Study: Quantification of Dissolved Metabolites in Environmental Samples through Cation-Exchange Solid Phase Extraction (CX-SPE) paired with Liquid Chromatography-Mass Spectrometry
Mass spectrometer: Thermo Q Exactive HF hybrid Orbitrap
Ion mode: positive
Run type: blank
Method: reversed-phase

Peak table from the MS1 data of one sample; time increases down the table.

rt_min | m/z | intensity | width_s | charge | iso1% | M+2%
0.92 | 115.038 | 1.7e5 | 1 | - | - | -
0.92 | 255.052 | 1.6e5 | 1 | - | - | -
0.92 | 248.038 | 1.6e5 | 3 | - | - | -
0.92 | 121.040 | 1.6e5 | 1 | - | - | -
0.92 | 259.032 | 1.5e5 | 3 | - | - | -
0.92 | 219.005 | 1.3e5 | 2 | - | - | -
0.92 | 186.113 | 1.3e5 | 2 | - | - | -
0.92 | 103.036 | 1.3e5 | 2 | - | - | -
0.92 | 113.035 | 1.3e5 | 2 | - | - | -
0.92 | 164.034 | 1.2e5 | 2 | - | - | -
0.92 | 241.014 | 1.2e5 | 1 | - | - | -
0.92 | 190.003 | 1.2e5 | 1 | - | - | -
0.92 | 216.123 | 1.1e5 | 2 | - | - | -
0.92 | 204.066 | 8.7e4 | 3 | - | - | -
0.92 | 118.040 | 8.6e4 | 1 | - | - | -
0.92 | 163.087 | 8.3e4 | 2 | - | - | -
0.92 | 186.076 | 7.6e4 | 4 | - | - | -
0.92 | 239.987 | 6.8e4 | 2 | - | - | -
0.92 | 93.070 | 6.4e4 | 8 | - | - | -
0.92 | 186.055 | 6.1e4 | 2 | - | - | -
0.92 | 174.113 | 4.3e5 | 2 | - | - | -
0.92 | 98.024 | 4.2e5 | 2 | - | - | -
0.92 | 208.061 | 2.5e5 | 3 | - | - | -
0.92 | 238.108 | 2.1e5 | 2 | - | - | -
0.92 | 142.547 | 2.0e5 | 2 | - | - | -
0.92 | 185.034 | 1.4e5 | 4 | - | - | -
0.92 | 210.113 | 1.3e5 | 3 | - | - | -
0.92 | 157.134 | 1.1e5 | 2 | - | - | -
0.92 | 211.033 | 9.4e4 | 2 | - | - | -
0.92 | 279.032 | 9.3e4 | 4 | - | - | -
0.92 | 174.149 | 9.3e4 | 2 | - | - | -
0.92 | 110.522 | 8.8e4 | 2 | - | - | -
0.92 | 217.998 | 8.7e4 | 2 | - | - | -
0.92 | 289.075 | 7.7e4 | 2 | - | - | -
0.93 | 152.057 | 3.9e5 | 2 | - | - | -
0.93 | 132.066 | 3.4e5 | 2 | - | - | -
0.93 | 154.086 | 3.3e5 | 2 | - | - | -
0.93 | 134.071 | 2.9e5 | 3 | - | - | -
0.93 | 154.048 | 2.0e5 | 2 | - | - | -
0.93 | 133.086 | 1.7e5 | 1 | - | - | -
0.93 | 198.008 | 8.6e4 | 3 | - | - | -
0.93 | 374.089 | 7.8e4 | 1 | - | - | -
0.93 | 143.068 | 6.6e4 | 1 | - | - | -
0.93 | 235.049 | 3.0e5 | 2 | - | - | -
0.93 | 189.053 | 2.2e5 | 2 | - | - | -
0.93 | 150.076 | 2.2e5 | 2 | - | - | -
0.93 | 240.162 | 2.2e5 | 1 | - | - | -
0.93 | 195.134 | 1.4e5 | 1 | - | - | -
0.93 | 115.051 | 1.2e5 | 3 | - | - | -
0.93 | 155.054 | 1.1e5 | 1 | - | - | -
0.93 | 150.091 | 1.1e5 | 3 | - | - | -
0.93 | 115.539 | 1.0e5 | 2 | - | - | -
0.94 | 145.097 | 3.7e5 | 2 | - | - | -
0.94 | 180.102 | 2.6e5 | 7 | - | - | -
0.94 | 155.992 | 7.1e4 | 4 | - | - | -
0.94 | 167.079 | 2.8e5 | 2 | - | - | -
0.94 | 111.044 | 2.5e5 | 2 | - | - | -
0.94 | 190.155 | 7.2e4 | 1 | - | - | -
0.94 | 183.989 | 6.9e4 | 13 | - | - | -
0.94 | 237.087 | 6.1e4 | 2 | - | - | -
0.95 | 199.094 | 2.2e5 | 2 | - | - | -
0.95 | 162.007 | 1.6e5 | 28 | - | - | -
0.95 | 141.091 | 1.5e5 | 7 | - | - | -
0.95 | 225.524 | 1.0e5 | 5 | - | - | -
0.95 | 302.048 | 9.3e4 | 1 | - | - | -
0.95 | 256.176 | 7.4e4 | 2 | - | - | -
0.96 | 138.055 | 5.3e5 | 2 | - | - | -
0.96 | 123.056 | 3.8e5 | 2 | - | - | -
0.96 | 208.133 | 2.3e5 | 4 | - | - | -
0.96 | 233.100 | 2.1e5 | 3 | - | - | -
0.96 | 156.041 | 1.2e5 | 4 | - | - | -
0.96 | 184.097 | 1.1e5 | 5 | - | - | -
0.96 | 185.115 | 7.2e4 | 8 | - | - | -
0.96 | 97.969 | 7.1e4 | 19 | - | - | -
0.96 | 119.061 | 7.0e4 | 3 | - | - | -
0.96 | 120.081 | 6.9e4 | 2 | - | - | -
0.96 | 219.054 | 6.4e4 | 2 | - | - | -
0.96 | 175.097 | 6.4e4 | 2 | - | - | -
0.96 | 225.033 | 5.2e5 | 2 | - | - | -
0.96 | 150.014 | 4.1e5 | 162 | - | - | -
0.96 | 108.081 | 2.2e5 | 8 | - | - | -
0.96 | 163.050 | 2.1e5 | 2 | - | - | -
0.96 | 99.513 | 2.1e5 | 130 | - | - | -
0.96 | 154.098 | 1.6e5 | 2 | - | - | -
0.96 | 216.518 | 9.2e4 | 6 | - | - | -
0.96 | 237.001 | 9.1e4 | 26 | - | - | -
0.96 | 268.154 | 7.2e4 | 5 | - | - | -
0.96 | 152.036 | 6.8e4 | 3 | - | - | -
0.96 | 135.102 | 6.5e4 | 2 | - | - | -
0.96 | 102.532 | 6.1e4 | 5 | - | - | -
0.97 | 122.020 | 4.2e5 | 141 | - | - | -
0.97 | 255.011 | 3.8e5 | 33 | - | - | -
0.97 | 316.053 | 1.5e5 | 9 | - | - | -
0.97 | 132.004 | 1.5e5 | 29 | - | - | -
0.97 | 298.042 | 1.2e5 | 8 | - | - | -
0.97 | 99.014 | 9.5e4 | 6 | - | - | -
0.97 | 231.995 | 8.9e4 | 27 | - | - | -
0.97 | 114.967 | 7.4e4 | 151 | - | - | -
0.97 | 160.987 | 7.1e4 | 8 | - | - | -
0.97 | 296.971 | 6.5e4 | 6 | - | - | -
